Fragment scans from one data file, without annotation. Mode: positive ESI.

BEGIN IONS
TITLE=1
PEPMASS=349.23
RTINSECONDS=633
175.068 100
331.151 67
313.105 5
241.151 4
END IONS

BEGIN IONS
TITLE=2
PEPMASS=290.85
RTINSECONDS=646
206.785 100
END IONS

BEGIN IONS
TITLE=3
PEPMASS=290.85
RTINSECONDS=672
206.782 100
END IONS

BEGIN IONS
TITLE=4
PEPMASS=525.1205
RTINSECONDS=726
363.149 100
354.166 13
END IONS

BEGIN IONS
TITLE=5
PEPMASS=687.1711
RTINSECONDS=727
525.167 100
363.124 6
END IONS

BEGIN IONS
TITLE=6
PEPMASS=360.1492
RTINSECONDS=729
324.912 100
180.012 11
342.771 4
289.019 4
341.918 4
198.081 3
END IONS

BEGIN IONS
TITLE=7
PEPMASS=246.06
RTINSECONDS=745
173.927 100
228.067 32
209.998 3
END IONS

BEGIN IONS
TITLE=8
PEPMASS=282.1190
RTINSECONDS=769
149.967 100
END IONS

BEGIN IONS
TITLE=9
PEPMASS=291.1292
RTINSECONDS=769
175.050 100
256.114 5
273.233 5
274.169 4
END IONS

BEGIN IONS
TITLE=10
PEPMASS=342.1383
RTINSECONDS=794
117.904 100
323.964 9
333.116 5
END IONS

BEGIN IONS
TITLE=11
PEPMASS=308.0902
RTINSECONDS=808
178.969 100
161.936 20
233.131 19
290.050 7
END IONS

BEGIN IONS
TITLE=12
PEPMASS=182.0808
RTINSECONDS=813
164.958 100
135.975 16
END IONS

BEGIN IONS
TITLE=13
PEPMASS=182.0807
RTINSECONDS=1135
164.964 100
135.984 17
END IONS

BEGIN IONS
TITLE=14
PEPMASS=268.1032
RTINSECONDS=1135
135.945 100
END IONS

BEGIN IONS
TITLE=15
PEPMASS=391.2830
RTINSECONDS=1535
149.025 100
279.918 56
149.897 44
374.118 40
167.041 27
261.714 21
167.959 15
278.996 13
302.141 11
375.086 9
312.242 9
341.283 8
346.924 7
261.093 6
END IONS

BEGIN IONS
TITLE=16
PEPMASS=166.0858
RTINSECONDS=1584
119.969 100
148.917 8
END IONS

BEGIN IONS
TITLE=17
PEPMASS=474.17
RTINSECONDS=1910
327.121 100
345.137 29
456.292 26
195.033 3
END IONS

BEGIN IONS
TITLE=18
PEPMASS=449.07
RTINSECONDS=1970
259.138 100
301.164 83
430.259 72
406.255 65
284.127 58
319.185 43
431.227 36
302.157 27
260.193 15
407.237 15
388.283 12
285.276 11
277.259 10
413.138 8
END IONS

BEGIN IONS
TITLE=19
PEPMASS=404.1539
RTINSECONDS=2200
225.021 100
207.131 12
241.825 3
END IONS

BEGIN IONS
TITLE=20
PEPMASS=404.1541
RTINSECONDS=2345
224.981 100
207.037 19
241.840 16
END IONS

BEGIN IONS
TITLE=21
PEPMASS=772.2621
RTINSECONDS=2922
531.022 100
369.066 25
532.004 18
351.109 7
370.149 3
END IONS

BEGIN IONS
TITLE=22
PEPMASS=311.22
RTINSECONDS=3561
293.204 100
275.156 20
251.184 5
265.028 4
253.234 3
237.127 3
END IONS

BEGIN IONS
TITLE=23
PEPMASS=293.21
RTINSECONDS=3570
275.194 100
257.170 5
END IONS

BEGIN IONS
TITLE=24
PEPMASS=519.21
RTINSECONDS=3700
501.203 100
482.880 31
462.484 29
463.365 22
502.366 22
477.860 17
455.388 17
356.438 16
281.094 13
361.169 12
480.365 9
467.720 9
396.961 8
282.911 8
END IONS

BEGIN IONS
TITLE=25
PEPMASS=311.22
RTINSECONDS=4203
293.208 100
275.318 10
253.038 6
282.966 3
251.296 3
181.043 3
END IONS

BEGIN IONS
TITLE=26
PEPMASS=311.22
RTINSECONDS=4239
293.211 100
275.198 14
253.039 5
283.154 4
181.130 3
END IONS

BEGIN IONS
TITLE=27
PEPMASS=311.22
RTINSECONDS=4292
293.219 100
275.265 11
253.113 5
197.116 4
END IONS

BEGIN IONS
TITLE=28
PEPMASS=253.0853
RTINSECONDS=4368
151.042 100
253.088 100
235.096 45
238.132 36
225.038 21
129.036 18
102.951 10
197.048 9
168.928 8
217.126 8
125.154 5
153.871 5
133.030 5
176.991 5
END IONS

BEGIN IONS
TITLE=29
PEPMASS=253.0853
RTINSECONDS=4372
150.955 100
152.057 48
236.057 29
239.059 27
226.066 15
128.951 14
205.975 13
238.183 10
179.028 8
218.037 8
225.056 8
END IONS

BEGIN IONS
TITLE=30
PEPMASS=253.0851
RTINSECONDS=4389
253.083 100
151.084 91
238.195 49
225.132 25
178.962 12
239.038 11
128.902 9
206.926 7
197.169 5
151.969 5
198.090 5
185.145 4
152.974 4
123.064 3
END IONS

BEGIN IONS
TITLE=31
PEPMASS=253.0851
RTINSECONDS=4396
150.992 100
151.915 91
226.249 39
239.141 29
198.028 9
197.046 8
165.870 5
191.103 5
238.264 5
152.907 5
186.111 5
235.967 3
206.127 3
END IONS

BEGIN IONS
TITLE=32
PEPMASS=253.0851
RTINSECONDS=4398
150.991 100
151.962 90
239.067 40
226.181 29
198.242 16
237.955 11
170.004 9
180.055 8
183.066 7
129.982 6
195.204 5
227.070 4
141.149 4
153.098 4
END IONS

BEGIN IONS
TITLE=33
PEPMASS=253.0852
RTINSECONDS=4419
151.031 100
152.058 97
206.045 49
236.131 49
226.080 37
239.244 25
238.211 17
185.990 13
168.109 12
218.064 11
129.062 9
190.015 7
198.135 6
176.037 6
END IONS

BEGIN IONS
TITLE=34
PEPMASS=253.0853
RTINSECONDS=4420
253.086 100
151.925 12
150.990 12
236.033 6
226.149 4
206.139 3
239.160 3
238.144 3
225.274 2
198.098 2
218.149 1
128.919 1
208.038 1
179.969 1
END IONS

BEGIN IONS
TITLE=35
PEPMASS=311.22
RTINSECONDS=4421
293.209 100
275.214 15
253.017 3
END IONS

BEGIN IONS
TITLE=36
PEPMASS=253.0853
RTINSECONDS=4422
151.008 100
236.071 53
152.019 49
239.113 34
206.008 20
225.904 18
129.971 17
145.925 7
211.219 6
154.913 6
170.214 4
199.169 4
218.249 4
185.147 4
END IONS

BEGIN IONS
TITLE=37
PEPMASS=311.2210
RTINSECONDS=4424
293.213 100
275.249 11
253.148 7
269.916 4
283.108 3
156.917 3
END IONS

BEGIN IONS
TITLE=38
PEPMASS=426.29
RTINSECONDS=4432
408.272 100
391.241 33
390.123 22
357.337 19
185.016 18
173.147 15
349.218 14
348.365 13
409.285 10
160.900 9
368.351 8
366.713 8
187.031 8
309.957 8
END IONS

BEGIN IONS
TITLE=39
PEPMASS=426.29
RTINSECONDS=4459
408.276 100
347.141 29
377.287 26
369.252 20
407.674 19
416.876 19
311.678 18
415.339 17
123.039 17
409.189 15
403.269 12
297.259 11
163.144 10
256.173 8
END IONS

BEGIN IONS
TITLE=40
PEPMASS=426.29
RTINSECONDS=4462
408.275 100
417.756 48
409.152 35
371.295 22
385.217 15
390.982 15
350.080 15
281.185 14
332.782 13
374.429 12
209.907 12
243.152 12
271.949 10
350.964 9
END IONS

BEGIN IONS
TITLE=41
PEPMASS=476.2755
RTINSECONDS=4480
335.307 100
458.252 4
END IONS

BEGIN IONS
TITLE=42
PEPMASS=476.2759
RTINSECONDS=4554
458.256 100
335.286 45
415.285 6
END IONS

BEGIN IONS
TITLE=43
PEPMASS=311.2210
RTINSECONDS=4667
293.208 100
275.249 17
253.202 8
239.034 4
213.066 3
229.073 3
END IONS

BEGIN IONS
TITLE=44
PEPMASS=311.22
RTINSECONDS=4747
293.209 100
275.219 18
253.235 6
211.149 3
END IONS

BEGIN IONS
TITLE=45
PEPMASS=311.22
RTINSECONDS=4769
293.202 100
275.174 21
253.152 7
294.168 5
283.189 4
END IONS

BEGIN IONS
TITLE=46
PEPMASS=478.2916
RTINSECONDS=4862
460.230 100
337.343 45
417.188 5
END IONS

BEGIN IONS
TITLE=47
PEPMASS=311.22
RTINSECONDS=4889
293.211 100
275.303 11
253.087 5
251.254 4
END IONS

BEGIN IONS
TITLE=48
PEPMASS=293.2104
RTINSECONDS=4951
275.199 100
257.221 9
END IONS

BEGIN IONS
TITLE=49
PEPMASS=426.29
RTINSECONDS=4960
408.264 100
406.168 13
416.928 12
390.342 12
367.785 11
409.325 10
391.232 9
308.174 9
410.204 9
339.894 9
384.809 8
376.908 8
337.161 8
403.011 6
END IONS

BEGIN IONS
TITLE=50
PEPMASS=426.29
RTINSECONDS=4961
408.280 100
269.268 22
158.968 16
185.119 14
169.201 13
368.155 12
366.056 9
380.369 9
417.287 9
195.188 7
341.418 7
390.373 7
330.262 7
175.027 6
END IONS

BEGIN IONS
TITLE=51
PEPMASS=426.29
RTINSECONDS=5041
408.283 100
409.181 36
370.034 12
281.119 10
308.003 9
365.081 7
411.217 7
354.251 6
324.218 6
401.333 6
319.322 6
327.723 5
357.352 5
187.025 5
END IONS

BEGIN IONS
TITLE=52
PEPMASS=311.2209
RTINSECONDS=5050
293.215 100
275.196 14
197.099 5
253.061 4
180.914 4
END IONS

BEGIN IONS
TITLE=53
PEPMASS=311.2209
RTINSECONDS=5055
293.211 100
275.231 12
253.196 7
264.986 4
251.211 4
294.313 3
END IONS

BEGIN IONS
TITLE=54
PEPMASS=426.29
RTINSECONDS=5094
408.268 100
409.155 25
394.908 10
410.265 8
191.133 8
392.885 7
340.053 7
336.034 7
411.467 6
325.921 6
383.275 6
263.118 6
391.363 5
407.095 5
END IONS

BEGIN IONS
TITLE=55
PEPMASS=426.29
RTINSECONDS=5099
408.270 100
390.229 14
411.258 12
409.032 11
368.432 9
281.271 9
299.250 9
340.279 8
381.377 8
406.306 6
345.724 5
349.334 5
354.035 5
181.007 4
END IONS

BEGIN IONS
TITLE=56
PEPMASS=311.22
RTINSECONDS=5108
293.204 100
275.103 10
211.050 8
253.014 5
283.269 3
265.208 3
269.201 3
251.040 3
END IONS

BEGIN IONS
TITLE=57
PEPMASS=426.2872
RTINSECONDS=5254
408.274 100
131.125 12
395.011 11
394.323 11
380.449 9
409.412 8
191.192 7
357.307 7
382.303 6
333.281 5
363.271 4
281.317 4
412.244 4
138.996 3
END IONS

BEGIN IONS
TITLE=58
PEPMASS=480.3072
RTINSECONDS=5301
462.218 100
339.303 41
419.217 7
END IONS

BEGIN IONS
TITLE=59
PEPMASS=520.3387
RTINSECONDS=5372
502.454 100
184.002 15
END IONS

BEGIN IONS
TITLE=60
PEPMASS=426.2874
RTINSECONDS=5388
408.276 100
407.427 25
365.443 16
410.127 10
342.084 8
336.107 7
340.758 6
162.970 5
330.393 4
246.883 4
379.928 4
409.477 4
385.319 4
378.193 4
END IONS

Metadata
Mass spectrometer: LTQ-FT
